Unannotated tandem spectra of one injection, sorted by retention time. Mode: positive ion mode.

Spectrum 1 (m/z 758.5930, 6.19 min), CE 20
184.0736;100
756.5519;7
185.0777;5

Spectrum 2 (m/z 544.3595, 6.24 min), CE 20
184.0741;100
104.1075;91
542.3240;10
105.1107;5
185.0777;5
528.3450;5
526.3314;5
258.1133;4

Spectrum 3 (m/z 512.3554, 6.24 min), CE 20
510.3568;100
184.0736;93
104.1072;76
185.0757;9
303.1968;8
492.3454;7
321.2057;6
105.1105;6

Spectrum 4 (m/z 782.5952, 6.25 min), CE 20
184.0743;100
780.5538;10
185.0770;5
496.3445;4

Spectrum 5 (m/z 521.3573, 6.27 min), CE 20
184.0739;100
104.1072;69
185.0769;5
86.0966;3
105.1108;3
502.3307;3
504.3446;2
506.3611;2

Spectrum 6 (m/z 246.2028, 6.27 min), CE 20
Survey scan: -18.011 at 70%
246.2061;100

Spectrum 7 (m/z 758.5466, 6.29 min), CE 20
184.0739;100
185.0775;5
756.5572;4

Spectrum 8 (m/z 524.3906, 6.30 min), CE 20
184.0739;100
104.1073;79
522.3566;65
185.0770;7
506.3624;5
105.1108;4
504.3456;3
86.0967;3
521.3423;3
258.1107;2

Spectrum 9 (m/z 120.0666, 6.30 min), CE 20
120.0652;100

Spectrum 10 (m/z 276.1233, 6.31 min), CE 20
276.1261;100

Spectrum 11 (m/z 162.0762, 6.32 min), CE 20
100.0756;100

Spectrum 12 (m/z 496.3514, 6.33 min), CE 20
184.0738;100
104.1071;62
478.3307;6
185.0772;5
105.1105;3
86.0965;3
494.3272;3

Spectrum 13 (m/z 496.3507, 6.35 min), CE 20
184.0738;100
104.1071;64
478.3302;5
185.0773;5
105.1109;4
86.0964;3
494.3239;2

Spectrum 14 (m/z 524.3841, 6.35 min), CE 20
184.0740;100
104.1072;80
522.3564;66
185.0776;7
105.1107;5
506.3629;5
86.0964;5
504.3463;4
521.3445;3
258.1092;2

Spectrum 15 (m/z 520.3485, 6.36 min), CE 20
184.0738;100
104.1071;81
185.0769;5
86.0962;4
502.3286;4
105.1101;3
518.3219;2
504.3432;2
258.1107;2

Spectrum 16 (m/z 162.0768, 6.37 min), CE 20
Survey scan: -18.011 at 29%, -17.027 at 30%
100.0757;100
162.0775;70

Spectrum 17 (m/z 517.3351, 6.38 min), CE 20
184.0739;100
104.1073;88
502.3292;10
86.0967;4
185.0764;3
105.1097;3
459.2498;2

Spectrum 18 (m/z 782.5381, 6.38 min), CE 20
184.0735;100
185.0746;7
780.5443;7

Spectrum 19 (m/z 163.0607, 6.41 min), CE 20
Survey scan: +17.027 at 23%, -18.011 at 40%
100.0752;100

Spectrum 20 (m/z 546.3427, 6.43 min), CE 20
544.3413;100
104.1073;71
184.0737;66
185.0776;7
526.3329;5
528.3481;4
105.1114;3

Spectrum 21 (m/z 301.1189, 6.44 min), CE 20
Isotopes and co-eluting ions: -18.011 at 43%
255.1121;100
301.1197;83

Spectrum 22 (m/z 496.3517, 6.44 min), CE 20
184.0737;100
104.1071;68
478.3304;5
185.0770;5
86.0965;4
105.1107;3
494.3248;2

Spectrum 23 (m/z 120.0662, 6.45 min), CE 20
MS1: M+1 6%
120.0659;100

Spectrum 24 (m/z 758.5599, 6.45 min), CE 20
758.5699;100
184.0736;84
185.0771;5
756.5538;4

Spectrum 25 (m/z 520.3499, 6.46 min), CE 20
184.0737;100
104.1072;79
185.0768;5
502.3309;4
86.0965;4
105.1104;4
518.3251;3
504.3463;2

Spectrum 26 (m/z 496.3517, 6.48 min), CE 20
184.0736;100
104.1071;68
478.3298;6
185.0771;6
86.0965;4
105.1106;4
494.3253;2
258.1100;2

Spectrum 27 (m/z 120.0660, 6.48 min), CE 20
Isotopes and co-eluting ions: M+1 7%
120.0666;100

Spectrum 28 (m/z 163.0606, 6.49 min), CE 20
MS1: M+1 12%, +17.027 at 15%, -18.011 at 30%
100.0764;100

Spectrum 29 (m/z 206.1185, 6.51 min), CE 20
206.1185;100
102.0374;34

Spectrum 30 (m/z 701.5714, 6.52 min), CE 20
184.0735;100
185.0774;6

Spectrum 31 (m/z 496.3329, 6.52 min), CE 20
184.0736;100
496.3403;95
104.1069;69
478.3302;6
185.0769;6
86.0961;4
105.1101;4
494.3252;2

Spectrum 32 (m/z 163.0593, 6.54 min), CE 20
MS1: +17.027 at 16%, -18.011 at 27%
100.0759;100

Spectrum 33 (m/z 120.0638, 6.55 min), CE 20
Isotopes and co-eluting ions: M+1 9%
120.0665;100

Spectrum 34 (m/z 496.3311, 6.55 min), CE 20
184.0737;100
104.1071;65
185.0768;6
478.3302;5
105.1106;4
86.0965;3
494.3248;2

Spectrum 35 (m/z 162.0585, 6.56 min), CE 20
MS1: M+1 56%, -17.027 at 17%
100.0754;100

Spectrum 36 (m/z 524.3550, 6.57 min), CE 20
184.0739;100
104.1072;83
522.3556;68
185.0770;6
506.3618;5
105.1106;4
86.0968;3
504.3458;3
521.3445;3
258.1101;2

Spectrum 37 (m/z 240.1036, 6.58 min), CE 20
240.1012;100

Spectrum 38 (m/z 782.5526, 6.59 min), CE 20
184.0736;100
780.5487;9

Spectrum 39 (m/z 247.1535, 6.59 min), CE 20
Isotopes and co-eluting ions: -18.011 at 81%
228.1930;100

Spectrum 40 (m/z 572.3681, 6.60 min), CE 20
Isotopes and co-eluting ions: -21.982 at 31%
570.3526;100
572.3630;64
565.3558;59
104.1068;50
184.0746;44

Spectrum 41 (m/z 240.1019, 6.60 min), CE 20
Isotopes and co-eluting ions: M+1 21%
240.1016;100

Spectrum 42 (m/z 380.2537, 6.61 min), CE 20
264.2672;100
262.2492;19

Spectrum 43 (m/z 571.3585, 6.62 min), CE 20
184.0738;100
569.3437;85
104.1065;75
571.3564;64
565.3561;62

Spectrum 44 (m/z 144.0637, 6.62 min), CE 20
121.9670;100

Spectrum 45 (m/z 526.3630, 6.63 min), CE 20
524.3720;100
184.0735;55
104.1071;48
506.3621;5
185.0769;4
105.1100;4
86.0962;3
523.3564;3

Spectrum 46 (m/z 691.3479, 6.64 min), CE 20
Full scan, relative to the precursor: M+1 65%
184.0739;100
689.5593;52
480.2759;21
462.2685;18

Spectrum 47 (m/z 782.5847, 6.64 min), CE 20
184.0738;100
780.5488;7
185.0763;5

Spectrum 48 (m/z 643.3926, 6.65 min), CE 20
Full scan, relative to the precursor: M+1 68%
432.3116;100
414.2997;90
627.8914;67

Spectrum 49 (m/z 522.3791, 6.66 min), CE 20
184.0739;100
104.1073;77
520.3410;50
185.0774;5
86.0965;4
105.1106;4
506.3607;3
502.3297;2

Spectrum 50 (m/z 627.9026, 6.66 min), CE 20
414.3004;100

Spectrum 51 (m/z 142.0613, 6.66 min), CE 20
82.0288;100

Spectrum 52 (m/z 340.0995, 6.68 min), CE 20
164.0705;100

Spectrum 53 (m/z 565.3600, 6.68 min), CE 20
184.0726;100
104.1073;74

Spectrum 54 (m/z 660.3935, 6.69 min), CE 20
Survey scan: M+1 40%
431.3152;100
660.3947;72
413.3044;67
184.0739;49

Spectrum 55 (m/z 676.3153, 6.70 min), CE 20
184.0733;100
663.4584;9
321.2067;9
497.2392;6
303.1942;5

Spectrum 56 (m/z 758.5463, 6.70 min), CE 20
184.0735;100
756.5503;7
185.0761;6

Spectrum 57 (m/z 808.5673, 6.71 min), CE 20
184.0737;100
806.5742;61

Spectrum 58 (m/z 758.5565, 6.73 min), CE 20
184.0735;100
756.5513;7
185.0763;4

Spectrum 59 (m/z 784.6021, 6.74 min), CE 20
184.0736;100
782.5680;50
185.0771;7

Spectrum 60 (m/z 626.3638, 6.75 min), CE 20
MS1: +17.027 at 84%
414.3008;100
620.8904;81
432.3120;67

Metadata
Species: Homo sapiens
MS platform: Bruker Impact II QqTOF
Study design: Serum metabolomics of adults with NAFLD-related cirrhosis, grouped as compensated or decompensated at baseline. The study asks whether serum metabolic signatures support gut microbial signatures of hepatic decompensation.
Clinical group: compensated NAFLD-related cirrhosis
Method: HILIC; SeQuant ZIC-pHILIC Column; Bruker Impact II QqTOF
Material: serum
Sample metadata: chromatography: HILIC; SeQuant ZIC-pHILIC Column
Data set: Cirrhosis-related metabolomics study
Repository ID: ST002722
